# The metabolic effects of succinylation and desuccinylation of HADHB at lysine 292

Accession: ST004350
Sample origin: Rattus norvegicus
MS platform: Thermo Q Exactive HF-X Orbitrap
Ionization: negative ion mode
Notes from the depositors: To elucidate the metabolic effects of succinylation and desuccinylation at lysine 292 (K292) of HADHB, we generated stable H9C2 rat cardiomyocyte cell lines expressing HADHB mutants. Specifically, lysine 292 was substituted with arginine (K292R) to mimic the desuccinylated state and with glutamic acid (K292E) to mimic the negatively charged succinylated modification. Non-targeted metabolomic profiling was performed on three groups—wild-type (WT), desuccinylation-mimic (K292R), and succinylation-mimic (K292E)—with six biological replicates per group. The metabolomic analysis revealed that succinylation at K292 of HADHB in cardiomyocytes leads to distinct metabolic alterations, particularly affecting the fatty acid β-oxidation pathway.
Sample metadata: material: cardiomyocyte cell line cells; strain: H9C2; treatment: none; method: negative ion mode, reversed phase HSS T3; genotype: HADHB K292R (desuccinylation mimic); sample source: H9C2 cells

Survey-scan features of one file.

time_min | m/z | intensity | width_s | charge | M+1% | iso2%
4.15 | 384.0487 | 3.2e6 | 4 | - | - | -
4.15 | 308.0990 | 2.2e6 | 123 | - | - | -
4.15 | 285.0743 | 1.8e6 | 3 | - | - | -
4.17 | 242.0401 | 1.4e6 | 6 | - | - | -
4.18 | 224.0375 | 2.9e6 | 7 | - | - | -
4.19 | 82.0700 | 3.9e6 | 7 | - | - | -
4.19 | 144.0444 | 3.8e6 | 6 | - | - | -
4.19 | 125.6900 | 2.9e6 | 6 | - | - | -
4.19 | 126.4312 | 2.9e6 | 7 | - | - | -
4.19 | 238.0741 | 2.7e6 | 7 | - | - | -
4.19 | 234.9845 | 1.5e6 | 11 | - | - | -
4.19 | 357.1140 | 1.2e6 | 4 | - | - | -
4.20 | 98.0650 | 4.6e6 | 7 | - | - | -
4.20 | 486.1375 | 2.8e6 | 4 | - | - | -
4.20 | 186.0159 | 2.7e6 | 9 | - | - | -
4.20 | 291.0846 | 2.1e6 | 3 | - | - | -
4.22 | 270.0788 | 4.7e6 | 6 | - | - | -
4.22 | 887.8884 | 3.7e6 | 3 | 2 | 93 | -
4.22 | 274.1043 | 2.8e6 | 5 | - | - | -
4.22 | 124.0474 | 1.6e6 | 7 | - | - | -
4.22 | 215.0329 | 1.1e6 | 6 | - | - | -
4.23 | 246.0187 | 5.4e6 | 8 | - | - | -
4.23 | 284.0493 | 1.6e6 | 7 | - | - | -
4.23 | 163.0393 | 1.5e6 | 19 | - | - | -
4.24 | 179.0702 | 1.6e6 | 10 | - | - | -
4.24 | 178.9868 | 1.2e6 | 5 | - | - | -
4.25 | 209.0665 | 2.4e6 | 10 | - | - | -
4.25 | 372.1481 | 1.2e6 | 6 | - | - | -
4.25 | 290.0663 | 1.1e6 | 13 | - | - | -
4.27 | 288.1272 | 3.1e6 | 4 | - | - | -
4.27 | 302.1435 | 2.8e6 | 5 | 1 | 22 | -
4.27 | 203.0320 | 2.5e6 | 6 | - | - | -
4.28 | 351.0340 | 7.9e5 | 4 | - | - | -
4.29 | 145.0861 | 5.2e6 | 6 | - | - | -
4.29 | 276.9738 | 2.5e6 | 5 | - | - | -
4.29 | 90.0267 | 2.2e6 | 177 | - | - | -
4.29 | 146.0448 | 1.4e6 | 49 | - | - | -
4.29 | 225.1124 | 9.8e5 | 16 | - | - | -
4.29 | 119.9458 | 6.5e5 | 15 | - | - | -
4.29 | 83.0240 | 6.2e5 | 11 | - | - | -
4.30 | 227.0926 | 1.6e6 | 6 | - | - | -
4.30 | 102.0267 | 9.4e5 | 81 | - | - | -
4.30 | 104.0342 | 8.7e5 | 56 | - | - | -
4.30 | 115.0025 | 8.6e5 | 19 | - | - | -
4.32 | 225.0247 | 3.8e6 | 5 | - | - | -
4.32 | 225.0072 | 3.4e6 | 5 | - | - | -
4.32 | 279.0113 | 3.2e6 | 5 | - | - | -
4.32 | 368.1055 | 1.5e6 | 4 | - | - | -
4.32 | 278.0156 | 1.3e6 | 5 | - | - | -
4.32 | 111.0803 | 8.8e5 | 8 | - | - | -
4.32 | 247.1910 | 8.5e5 | 4 | - | - | -
4.32 | 434.1307 | 8.0e5 | 17 | - | - | -
4.32 | 403.5552 | 5.0e5 | 11 | - | - | -
4.33 | 120.0372 | 2.6e6 | 308 | - | - | -
4.33 | 301.0585 | 2.5e6 | 5 | - | - | -
4.33 | 233.0847 | 1.8e6 | 8 | - | - | -
4.33 | 119.0380 | 7.1e5 | 5 | - | - | -
4.33 | 239.0905 | 5.8e5 | 12 | - | - | -
4.33 | 125.0593 | 5.5e5 | 4 | - | - | -
4.33 | 257.2387 | 4.9e5 | 11 | - | - | -
4.34 | 146.9821 | 7.2e5 | 17 | - | - | -
4.35 | 176.9349 | 9.1e5 | 17 | - | - | -
4.35 | 102.0550 | 8.4e5 | 65 | - | - | -
4.35 | 94.9797 | 7.4e5 | 18 | - | - | -
4.35 | 84.0081 | 6.7e5 | 14 | - | - | -
4.37 | 207.0222 | 1.4e6 | 5 | - | - | -
4.37 | 152.0708 | 1.0e6 | 11 | - | - | -
4.37 | 162.8383 | 7.6e5 | 17 | - | - | -
4.37 | 225.0739 | 5.8e5 | 5 | - | - | -
4.37 | 213.1492 | 4.3e5 | 14 | - | - | -
4.38 | 212.9788 | 2.9e6 | 5 | - | - | -
4.38 | 132.9906 | 9.4e5 | 15 | - | - | -
4.38 | 634.1739 | 8.2e5 | 3 | - | - | -
4.38 | 253.2170 | 8.0e5 | 15 | - | - | -
4.38 | 474.1457 | 6.9e5 | 4 | - | - | -
4.38 | 196.8941 | 6.2e5 | 16 | - | - | -
4.38 | 174.9459 | 5.8e5 | 14 | - | - | -
4.38 | 188.9502 | 4.4e5 | 11 | - | - | -
4.39 | 214.1447 | 5.7e6 | 4 | 1 | 17 | -
4.39 | 446.1947 | 1.4e6 | 13 | - | - | -
4.39 | 522.1580 | 1.0e6 | 4 | - | - | -
4.39 | 335.1105 | 8.9e5 | 4 | - | - | -
4.39 | 129.0375 | 8.9e5 | 14 | - | - | -
4.39 | 455.1134 | 8.1e5 | 5 | - | - | -
4.39 | 192.9577 | 6.2e5 | 14 | - | - | -
4.39 | 116.0423 | 6.1e5 | 14 | - | - | -
4.39 | 261.9612 | 5.9e5 | 13 | - | - | -
4.39 | 146.9647 | 5.8e5 | 14 | - | - | -
4.39 | 88.9869 | 5.5e5 | 15 | - | - | -
4.39 | 152.0015 | 5.4e5 | 8 | - | - | -
4.39 | 180.9885 | 4.7e5 | 9 | - | - | -
4.39 | 371.0870 | 4.6e5 | 3 | - | - | -
4.39 | 260.0954 | 4.6e5 | 10 | - | - | -
4.40 | 151.0386 | 5.7e6 | 5 | 1 | 8 | -
4.40 | 216.1061 | 1.4e6 | 4 | - | - | -
4.40 | 210.9301 | 8.2e5 | 15 | - | - | -
4.40 | 165.0910 | 6.9e5 | 5 | - | - | -
4.40 | 136.0335 | 5.0e5 | 8 | - | - | -
4.40 | 159.8929 | 4.8e5 | 12 | - | - | -
4.40 | 278.9714 | 4.3e5 | 5 | - | - | -
4.42 | 243.1238 | 1.0e6 | 9 | - | - | -
4.42 | 402.0099 | 5.7e5 | 10 | - | - | -
4.42 | 449.1490 | 5.2e5 | 4 | - | - | -
4.42 | 606.0750 | 4.8e5 | 5 | - | - | -
4.42 | 96.9626 | 4.3e5 | 6 | - | - | -
4.43 | 623.2603 | 2.2e6 | 5 | 1 | 35 | 57
4.43 | 186.1125 | 1.6e6 | 7 | - | - | -
4.43 | 427.1656 | 1.5e6 | 4 | - | - | -
4.43 | 195.0654 | 1.2e6 | 4 | - | - | -
4.43 | 387.1492 | 1.0e6 | 4 | - | - | -
4.43 | 245.1387 | 9.8e5 | 4 | - | - | -
4.43 | 251.1109 | 7.2e5 | 4 | - | - | -
4.43 | 197.0811 | 7.1e5 | 11 | - | - | -
4.43 | 266.9894 | 6.6e5 | 4 | - | - | -
4.43 | 193.0499 | 5.1e5 | 10 | - | - | -
4.43 | 199.0184 | 4.4e5 | 5 | - | - | -
4.43 | 169.0498 | 4.3e5 | 7 | - | - | -
4.44 | 177.0549 | 4.8e6 | 6 | 1 | 11 | -
4.44 | 116.9712 | 3.7e6 | 85 | - | - | -
4.44 | 166.0134 | 3.2e6 | 7 | - | - | -
4.44 | 356.1270 | 1.7e6 | 7 | - | - | -
4.44 | 118.9682 | 1.0e6 | 17 | - | - | -
4.44 | 343.2065 | 1.0e6 | 4 | - | - | -
4.44 | 168.1022 | 7.1e5 | 4 | - | - | -
4.44 | 247.1913 | 6.3e5 | 4 | - | - | -
4.44 | 144.9907 | 5.3e5 | 13 | - | - | -
4.44 | 376.9655 | 5.1e5 | 13 | - | - | -
4.44 | 265.1064 | 4.2e5 | 6 | - | - | -
4.44 | 373.1422 | 4.2e5 | 5 | - | - | -
4.45 | 113.0595 | 2.0e6 | 7 | - | - | -
4.45 | 149.0597 | 1.0e6 | 16 | - | - | -
4.45 | 179.0341 | 1.0e6 | 12 | - | - | -
4.45 | 185.1541 | 7.7e5 | 13 | - | - | -
4.45 | 208.9301 | 6.7e5 | 13 | - | - | -
4.45 | 112.9981 | 6.1e5 | 17 | - | - | -
4.45 | 130.0579 | 6.1e5 | 8 | - | - | -
4.45 | 223.0176 | 5.4e5 | 5 | - | - | -
4.45 | 219.0660 | 4.8e5 | 5 | - | - | -
4.47 | 602.2031 | 2.3e6 | 4 | - | - | -
4.47 | 264.1271 | 1.3e6 | 4 | - | - | -
4.47 | 133.0648 | 1.2e6 | 6 | - | - | -
4.47 | 294.1365 | 1.1e6 | 5 | - | - | -
4.47 | 176.0920 | 7.0e5 | 5 | - | - | -
4.47 | 300.0249 | 6.5e5 | 5 | - | - | -
4.47 | 196.0243 | 6.5e5 | 4 | - | - | -
4.47 | 353.0122 | 5.8e5 | 4 | - | - | -
4.47 | 252.4900 | 5.3e5 | 6 | - | - | -
4.47 | 108.9008 | 5.1e5 | 14 | - | - | -
4.47 | 208.9828 | 4.6e5 | 5 | - | - | -
4.47 | 158.1257 | 4.2e5 | 14 | - | - | -
4.48 | 299.0261 | 2.2e6 | 5 | - | - | -
4.48 | 199.0968 | 1.4e6 | 35 | - | - | -
4.48 | 255.1226 | 1.1e6 | 6 | - | - | -
4.48 | 181.0860 | 8.0e5 | 16 | - | - | -
4.48 | 506.6908 | 5.3e5 | 4 | - | - | -
4.48 | 156.0291 | 4.2e5 | 11 | - | - | -
4.49 | 243.0100 | 4.5e6 | 20 | - | - | -
4.49 | 139.1116 | 6.3e5 | 8 | - | - | -
4.49 | 157.0131 | 5.9e5 | 14 | - | - | -
4.50 | 207.1055 | 5.9e6 | 4 | - | - | -
4.50 | 208.0064 | 2.3e6 | 5 | - | - | -
4.50 | 187.1332 | 4.7e5 | 5 | - | - | -
4.52 | 244.9844 | 1.1e6 | 6 | - | - | -
4.52 | 211.0965 | 8.3e5 | 17 | - | - | -
4.52 | 180.9776 | 6.7e5 | 8 | - | - | -
4.53 | 297.4431 | 1.1e6 | 33 | - | - | -
4.54 | 92.9268 | 2.7e6 | 49 | - | - | -
4.54 | 283.4535 | 9.5e5 | 6 | - | - | -
4.55 | 299.0511 | 1.2e6 | 4 | - | - | -
4.55 | 102.0186 | 8.6e5 | 88 | - | - | -
4.57 | 207.9599 | 1.6e6 | 5 | - | - | -
4.57 | 322.9924 | 1.4e6 | 4 | - | - | -
4.57 | 279.2319 | 1.3e6 | 10 | - | - | -
4.57 | 251.0924 | 1.1e6 | 8 | - | - | -
4.57 | 133.0132 | 1.0e6 | 14 | - | - | -
4.57 | 289.0093 | 9.0e5 | 40 | - | - | -
4.58 | 225.0247 | 4.9e6 | 4 | - | - | -
4.58 | 225.0073 | 4.8e6 | 5 | - | - | -
4.58 | 277.0160 | 3.9e6 | 4 | - | - | -
4.58 | 150.4841 | 2.3e6 | 4 | - | - | -
4.58 | 279.0118 | 2.2e6 | 3 | - | - | -
4.58 | 149.5200 | 2.1e6 | 4 | - | - | -
4.58 | 301.0588 | 1.9e6 | 4 | - | - | -
4.58 | 172.1417 | 9.3e5 | 10 | - | - | -
4.59 | 146.9821 | 7.2e5 | 30 | - | - | -
4.62 | 299.0255 | 4.1e6 | 4 | - | - | -
4.62 | 273.0794 | 1.5e6 | 4 | - | - | -
4.62 | 301.0235 | 7.0e5 | 6 | - | - | -
4.62 | 470.1413 | 5.8e5 | 4 | - | - | -
4.63 | 720.8687 | 1.2e6 | 5 | 2 | 102 | -
4.63 | 226.1438 | 7.5e5 | 3 | - | - | -
4.63 | 309.0799 | 6.5e5 | 4 | - | - | -
4.63 | 260.9754 | 4.3e5 | 30 | - | - | -
4.64 | 225.1123 | 5.8e6 | 4 | 1 | 19 | -
4.64 | 159.1015 | 5.7e6 | 5 | - | - | -
4.64 | 302.5328 | 5.6e5 | 16 | - | - | -
4.65 | 316.1582 | 1.7e6 | 5 | - | - | -
4.65 | 322.1658 | 1.1e6 | 9 | - | - | -
4.65 | 223.0953 | 1.1e6 | 5 | - | - | -
4.65 | 179.0701 | 8.4e5 | 8 | - | - | -
